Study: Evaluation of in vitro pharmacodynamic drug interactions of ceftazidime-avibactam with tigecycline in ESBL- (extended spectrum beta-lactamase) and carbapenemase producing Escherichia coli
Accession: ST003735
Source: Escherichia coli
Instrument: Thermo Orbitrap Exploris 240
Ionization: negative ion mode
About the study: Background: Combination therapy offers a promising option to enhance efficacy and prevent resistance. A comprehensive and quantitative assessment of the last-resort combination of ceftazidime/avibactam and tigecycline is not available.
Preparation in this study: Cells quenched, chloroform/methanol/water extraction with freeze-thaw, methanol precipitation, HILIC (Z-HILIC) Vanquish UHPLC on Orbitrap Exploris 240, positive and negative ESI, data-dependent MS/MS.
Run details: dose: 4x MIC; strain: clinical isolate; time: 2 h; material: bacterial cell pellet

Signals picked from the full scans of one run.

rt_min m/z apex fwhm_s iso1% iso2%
7.67 132.8680 6.3e5 23 - -
7.67 158.8469 2.6e5 13 - -
7.67 265.0751 2.3e5 10 - -
7.67 136.8634 1.8e5 10 - -
7.67 249.1265 1.3e5 4 - -
7.67 169.8341 1.2e5 9 - -
7.68 164.8363 1.1e6 4 - -
7.68 257.8194 7.7e5 7 - -
7.68 173.8314 4.9e5 5 - -
7.68 186.9249 3.8e5 6 - -
7.68 219.8456 1.8e5 6 - -
7.68 206.9747 1.3e5 8 - -
7.68 146.0461 1.1e5 5 - -
7.68 189.8615 7.8e4 6 - -
7.68 193.8158 7.6e4 10 - -
7.69 201.0257 1.3e6 11 12 13
7.69 141.0171 9.4e5 4 5 -
7.69 255.8223 7.7e5 7 - -
7.69 217.0032 7.2e5 11 7 -
7.69 166.8356 6.3e5 13 17 45
7.69 180.0880 2.9e5 4 - -
7.69 235.9739 1.2e5 11 - -
7.69 221.8426 1.2e5 6 - -
7.69 261.8926 1.0e5 4 - -
7.70 128.0355 5.9e5 4 - -
7.70 259.8163 2.7e5 8 - -
7.70 156.9911 2.7e5 9 - -
7.70 161.9030 9.5e4 9 - -
7.70 194.9558 8.2e4 13 - -
7.70 123.9023 7.5e4 12 - -
7.71 179.9558 2.1e5 9 - -
7.71 172.8426 8.5e4 13 - -
7.72 172.8322 5.3e5 3 - -
7.73 60.0174 2.1e6 3 - -
7.73 61.0183 1.6e6 3 - -
7.73 194.9060 2.1e5 11 - -
7.73 181.9530 1.0e5 8 - -
7.74 141.0171 8.4e5 6 - -
7.76 132.8865 9.5e5 9 - -
7.76 164.8364 7.1e5 7 - -
7.76 276.9781 2.7e5 6 - -
7.76 314.9056 1.7e5 7 23 -
7.76 313.9086 1.4e5 6 - -
7.76 336.8988 1.1e5 6 19 -
7.76 174.8397 8.1e4 6 - -
7.77 332.9163 2.5e5 6 17 -
7.77 329.9229 1.5e5 6 - -
7.77 300.9682 1.2e5 6 - -
7.78 60.0173 1.8e6 4 3 -
7.78 331.9193 1.5e5 6 - -
7.78 275.9355 8.0e4 14 - -
7.80 133.0522 4.2e5 4 - -
7.80 199.9541 7.3e4 17 - -
7.82 140.9760 8.8e4 8 - -
7.83 133.0522 6.4e5 2 2 -
7.84 73.0296 9.8e5 4 - -
7.84 60.0174 5.9e5 2 - -
7.84 187.0978 4.1e5 12 10 -
7.84 121.0329 1.5e5 9 - -
7.85 83.0252 5.4e5 22 - -
7.85 116.0355 4.3e5 12 14 -
7.85 131.0351 4.2e5 5 5 -
7.85 145.0508 3.7e5 10 7 -
7.85 112.9858 2.8e5 16 - -
7.85 105.0195 2.6e5 11 - -
7.85 159.0665 2.1e5 11 - -
7.85 99.0089 1.9e5 10 - -
7.85 72.9432 1.3e5 9 - -
7.85 201.1134 1.3e5 11 - -
7.85 129.0325 1.0e5 11 - -
7.85 129.0195 9.3e4 11 - -
7.85 147.0679 8.4e4 7 - -
7.85 142.9731 7.5e4 11 - -
7.86 133.0522 5.9e5 5 3 -
7.86 164.8368 3.5e5 4 - -
7.86 173.0821 3.2e5 12 - -
7.86 215.1290 1.2e5 11 - -
7.86 198.0870 7.4e4 9 - -
7.88 112.9994 9.0e4 16 - -
7.89 117.0179 1.9e5 4 - -
7.89 70.9462 1.7e5 9 - -
7.89 144.0304 8.2e4 12 - -
7.89 173.8314 7.8e4 3 20 -
7.90 171.8344 7.7e4 2 - -
7.91 198.9545 6.6e5 15 - -
7.91 102.0198 1.3e5 13 - -
7.91 136.8633 7.9e4 7 - -
7.91 117.0222 7.4e4 7 - -
7.92 88.0041 2.6e5 14 - -
7.92 252.9418 2.3e5 17 - -
7.92 151.0263 1.7e5 12 - -
7.93 155.9113 2.0e6 3 - -
7.93 132.8680 4.0e5 8 - -
7.93 197.9582 1.7e5 16 - -
7.93 98.0249 1.4e5 33 - -
7.93 234.9312 8.8e4 17 - -
7.93 186.1137 8.1e4 28 - -
7.94 276.9317 3.3e5 14 - -
7.94 142.0511 1.4e5 17 - -
7.94 173.8314 1.2e5 3 - -
